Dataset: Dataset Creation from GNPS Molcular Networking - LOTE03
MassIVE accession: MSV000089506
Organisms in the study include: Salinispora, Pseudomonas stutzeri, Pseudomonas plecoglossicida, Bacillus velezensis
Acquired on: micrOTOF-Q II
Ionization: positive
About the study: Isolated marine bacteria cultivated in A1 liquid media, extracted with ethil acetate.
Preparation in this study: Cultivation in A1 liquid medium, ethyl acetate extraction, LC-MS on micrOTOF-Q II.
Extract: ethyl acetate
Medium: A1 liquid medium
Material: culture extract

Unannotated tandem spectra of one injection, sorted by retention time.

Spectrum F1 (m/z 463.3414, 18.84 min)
278.046 4
279.054 2
296.010 18
306.045 4
307.055 19
308.059 3
309.038 4
324.006 5
325.020 3
339.022 36
339.259 3
340.027 10
341.036 8
387.029 82
388.028 21
389.031 7
415.026 10
416.035 5
426.266 2
427.339 2
428.319 5
429.316 4
430.263 2
445.316 17
446.314 5
447.053 6
461.260 5
463.338 100

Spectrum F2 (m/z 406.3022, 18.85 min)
91.045 4
93.063 3
95.077 5
105.066 13
107.081 12
109.095 5
119.078 5
121.098 4
131.077 4
133.096 4
309.251 7
310.228 6
324.263 11
325.258 3
328.224 10
334.249 26
335.248 10
342.245 3
352.263 63
353.260 28
354.260 4
355.269 17
370.276 100
371.276 26
372.280 4
373.273 17
388.284 54
389.291 12

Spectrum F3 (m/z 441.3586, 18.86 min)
91.049 18
93.064 14
95.080 40
97.061 5
97.096 5
105.061 23
107.083 71
108.084 5
109.098 61
119.087 7
121.100 21
123.114 14
137.130 5
149.138 7
273.250 14
277.214 9
287.222 5
305.241 13
327.304 23
331.270 9
354.242 5
355.240 6
369.306 6
386.288 6
387.322 100
388.326 33
405.248 5
422.290 8

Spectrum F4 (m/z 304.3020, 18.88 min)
91.048 12
92.051 2
287.215 1
304.299 100

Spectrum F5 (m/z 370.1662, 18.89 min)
105.076 2
106.060 2
117.056 4
118.059 3
140.056 3
265.105 2
266.097 4
267.088 2
268.259 28
269.270 2
280.104 2
284.130 2
310.135 8
310.294 2
325.143 22
326.161 7
332.300 10
333.280 5
336.191 6
337.116 2
351.233 4
352.196 2
353.136 5
354.202 5
355.281 2
368.173 2
368.291 2
370.165 100

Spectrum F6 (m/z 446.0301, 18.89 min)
120.042 8
280.052 4
306.069 5
308.050 5
321.255 9
324.030 17
325.023 5
334.063 12
339.024 5
339.262 6
341.025 5
351.017 10
352.016 22
354.025 4
366.041 7
383.998 6
385.007 10
387.024 7
400.023 100
401.024 19
402.018 15
428.029 16
428.316 22
429.025 8
429.329 6
430.306 4
444.281 4
446.030 23

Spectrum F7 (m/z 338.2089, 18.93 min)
91.066 16
93.069 14
97.066 12
104.044 16
106.061 25
111.091 13
118.047 12
119.086 12
121.069 16
129.070 13
144.076 18
163.075 15
259.087 12
270.162 12
272.164 15
274.131 13
276.181 14
284.219 13
285.217 13
291.134 20
294.115 14
294.996 11
303.226 17
311.216 16
318.049 14
319.115 100
320.122 37
322.105 13

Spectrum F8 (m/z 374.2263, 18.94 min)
94.060 1
95.076 2
104.047 3
105.061 2
106.062 5
107.078 1
109.095 2
118.061 2
122.056 3
123.113 2
134.058 3
144.080 1
150.056 31
151.058 3
310.212 2
320.203 1
328.228 1
338.212 100
339.214 25
340.217 3
356.222 38
357.224 10
374.231 4

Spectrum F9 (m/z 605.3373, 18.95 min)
94.063 3
289.161 3
291.199 3
297.097 3
301.112 3
305.218 2
313.192 5
314.198 3
338.188 9
339.178 3
341.184 100
342.187 17
343.191 4
356.213 4
396.210 7
412.250 12
430.314 3
440.250 37
441.252 16
444.209 3
469.244 3
569.253 6
578.344 3
584.248 3
589.152 2
602.333 3
603.157 4
603.432 8

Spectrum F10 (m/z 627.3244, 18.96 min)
103.049 6
105.064 7
107.045 10
120.047 9
282.121 11
283.124 11
309.154 9
316.201 9
338.216 36
339.209 8
356.211 22
357.226 19
360.181 8
374.230 15
375.230 10
381.182 14
386.195 8
396.209 7
399.093 6
450.250 7
480.275 8
487.240 6
607.350 7
611.322 6
624.354 7
625.240 6
625.400 26
627.324 100

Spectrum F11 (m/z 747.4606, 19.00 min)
93.064 2
95.079 5
106.062 8
107.078 3
109.097 3
118.063 1
121.097 2
123.113 10
133.098 3
134.058 9
146.094 2
149.097 1
150.055 100
151.059 10
190.092 2
310.218 1
338.212 97
339.215 28
340.219 3
356.223 86
357.225 26
358.228 3
374.233 69
375.236 22
376.236 3

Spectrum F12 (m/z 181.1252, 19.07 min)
91.046 39
93.063 7
95.080 26
97.059 26
103.042 9
105.069 30
106.080 5
107.083 100
108.083 12
109.082 11
110.097 4
111.082 6
112.088 5
115.056 5
119.036 6
119.079 6
120.091 8
121.066 5
121.142 4
122.110 5
123.083 5
125.057 13
125.136 6
132.077 4
134.058 5
135.114 8
138.065 4
144.056 5

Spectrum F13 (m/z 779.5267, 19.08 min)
95.075 3
106.057 5
150.051 5
268.251 3
319.073 2
334.255 3
338.210 65
339.210 20
340.201 3
352.268 3
356.222 87
357.224 25
358.229 3
370.272 12
371.283 5
374.233 100
375.240 25
376.237 4
388.283 10
389.288 3
405.042 4
405.277 3
406.045 3
406.295 22
407.046 4
407.294 11
408.209 3
409.238 3

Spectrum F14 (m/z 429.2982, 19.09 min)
96.037 100
105.085 22
119.085 24
255.099 22
279.072 26
283.151 23
284.119 31
291.027 23
292.185 28
295.192 22
330.171 22
344.072 75
353.209 46
356.271 54
357.258 23
362.055 22
362.235 26
374.295 30
394.251 23
395.302 32
409.060 25
410.085 26
410.175 33
411.112 22
412.287 25
414.305 23
415.233 29
427.054 48

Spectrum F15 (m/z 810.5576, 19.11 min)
150.058 14
297.195 10
328.031 11
333.155 8
338.216 79
339.209 40
340.233 9
353.296 11
355.246 10
356.224 94
357.226 32
358.226 10
370.264 11
374.226 100
375.231 50
393.046 34
394.044 11
396.199 18
405.028 13
406.281 31
424.301 12
425.246 11
438.203 16
439.252 22
440.247 21
441.107 10
441.276 16
705.551 9

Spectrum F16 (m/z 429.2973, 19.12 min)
96.037 24
271.179 20
283.105 17
284.084 30
285.095 18
290.043 24
292.150 30
293.069 17
294.150 19
299.091 39
316.074 17
317.075 24
318.263 17
343.066 58
344.052 100
345.058 28
346.048 21
362.072 57
363.081 18
376.288 16
377.283 16
393.283 36
409.076 74
410.065 32
413.128 17
413.274 26
414.134 20
427.078 94

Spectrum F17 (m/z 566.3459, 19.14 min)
95.080 4
96.036 11
109.029 3
109.094 3
111.088 3
120.045 7
121.058 3
126.054 41
127.051 3
138.051 12
144.061 3
244.235 4
340.229 3
342.108 3
346.278 4
353.245 3
403.180 2
411.277 6
412.232 3
429.296 100
430.296 28
431.305 9
530.311 5
531.337 5
548.340 19
549.342 9
564.111 3
566.343 18

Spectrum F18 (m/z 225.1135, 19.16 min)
102.045 2
103.044 1
105.040 1
113.045 2
114.045 5
115.051 100
116.052 16
117.057 3
118.058 2
119.035 2
127.046 2
128.051 4
130.037 2
133.062 1
140.043 10
141.051 7
142.058 7
143.073 2
146.057 2
152.054 1
153.065 3
154.062 2
168.070 5
169.076 7
178.063 2
205.083 7
206.077 4
207.088 4

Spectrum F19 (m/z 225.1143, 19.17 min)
104.069 1
113.030 2
114.040 2
115.052 100
116.053 13
117.047 4
118.044 2
128.043 2
129.046 1
140.047 11
141.053 4
142.063 3
146.150 1
152.059 2
153.061 2
154.060 3
156.070 1
157.165 2
167.077 2
168.066 6
169.078 11
170.082 3
171.066 1
179.112 1
181.072 2
205.072 10
206.077 7
207.090 5

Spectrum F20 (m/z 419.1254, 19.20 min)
105.057 6
120.048 6
121.023 18
130.027 11
249.068 15
250.065 6
261.061 8
267.077 100
268.081 21
278.061 8
279.074 21
281.090 12
296.103 7
325.105 13
338.214 17
339.217 11
342.098 13
356.220 8
367.248 13
369.086 11
385.244 7
387.096 43
388.095 6
389.267 7
401.205 6
402.110 6
403.154 6
403.282 22

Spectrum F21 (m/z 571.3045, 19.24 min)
130.067 21
146.060 29
286.152 64
306.188 18
312.103 20
323.181 18
340.187 19
345.167 63
356.312 18
373.182 29
385.224 75
386.216 29
396.194 19
412.228 17
423.245 21
438.202 20
442.254 39
472.226 33
473.250 19
518.328 23
527.301 19
531.310 40
532.314 34
535.503 25
554.255 22
569.288 36
569.481 21
571.305 100

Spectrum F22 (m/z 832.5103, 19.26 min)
105.062 33
285.232 11
296.306 25
297.161 11
324.097 15
335.113 13
355.259 17
356.083 17
356.315 100
357.321 33
373.267 12
380.272 12
407.205 16
410.244 13
425.262 12
426.287 32
443.297 19
444.258 20
445.271 20
447.042 16
449.367 46
450.366 16
469.180 11
487.066 10
487.352 10
815.445 15
816.479 16
832.499 92

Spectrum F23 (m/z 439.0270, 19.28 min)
277.977 5
279.031 3
280.030 11
281.056 5
282.995 4
285.006 4
293.034 6
295.047 6
295.991 3
297.014 15
298.013 4
299.029 5
311.012 3
313.016 6
325.018 22
326.022 18
327.019 8
328.017 6
331.002 4
367.295 6
373.011 14
374.022 83
375.016 16
376.015 10
403.288 4
421.008 8
423.012 3
439.025 100

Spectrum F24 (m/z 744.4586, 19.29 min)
105.069 3
296.291 49
297.295 10
298.301 1
356.314 100
357.320 21
358.320 2
373.286 1
727.422 2
728.417 2
744.455 11

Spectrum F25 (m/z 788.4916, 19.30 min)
103.056 1
105.069 2
269.146 1
294.074 1
296.294 41
297.302 8
356.041 1
356.316 100
357.072 1
357.315 22
358.324 1
406.100 2
433.303 1
511.112 1
556.393 1
603.547 1
680.546 3
681.545 6
682.553 2
698.544 2
699.561 2
771.440 2
772.445 2

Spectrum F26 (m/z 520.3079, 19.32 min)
105.067 8
106.064 3
107.079 4
117.066 3
120.042 15
131.086 4
257.184 2
267.173 12
268.168 3
269.185 8
270.198 3
283.168 9
284.160 3
285.183 44
286.182 8
297.183 13
298.196 3
313.177 29
314.181 6
347.244 4
365.248 12
366.240 3
383.257 100
384.262 23
385.261 4
463.290 4
502.297 12
503.297 4

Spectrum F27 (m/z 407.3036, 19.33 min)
105.061 5
119.081 6
161.120 4
251.040 3
271.209 3
311.226 3
325.270 3
335.233 4
337.249 24
338.254 3
343.267 4
353.246 12
353.366 4
354.230 3
355.265 100
356.263 16
357.247 3
361.194 6
369.293 3
371.251 9
372.263 3
373.278 21
374.278 8
375.259 3
389.253 3
391.128 3
391.278 23
392.282 8

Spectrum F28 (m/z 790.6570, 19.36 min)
95.074 2
269.157 2
296.295 31
297.294 12
299.078 2
316.098 2
352.193 2
356.316 100
357.314 44
358.323 7
368.243 2
369.304 2
379.103 2
401.268 3
402.269 4
405.117 4
411.146 2
415.092 2
442.289 2
461.273 2
523.455 2
598.428 2
603.521 6
604.518 2
605.510 2
682.558 8
683.565 3
701.557 3

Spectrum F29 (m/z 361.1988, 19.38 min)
105.025 22
107.098 9
109.101 8
112.068 9
117.093 7
118.029 62
119.074 7
120.020 14
125.083 8
158.008 7
247.092 11
269.021 10
282.069 10
285.018 7
301.100 7
301.194 9
315.080 7
316.128 7
329.165 8
340.267 7
342.200 7
342.310 8
343.116 8
343.270 10
345.038 37
345.186 12
359.318 28
361.204 100

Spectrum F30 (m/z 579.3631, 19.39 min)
105.068 76
121.055 11
269.146 27
272.113 11
283.126 15
295.209 10
303.210 14
304.037 8
379.112 10
401.211 12
440.119 12
445.119 10
524.300 9
525.333 10
533.304 9
542.306 11
543.287 13
544.307 100
545.317 34
546.325 13
547.465 11
559.298 14
560.324 41
561.332 12
562.281 12
563.342 12
576.365 11
577.347 18
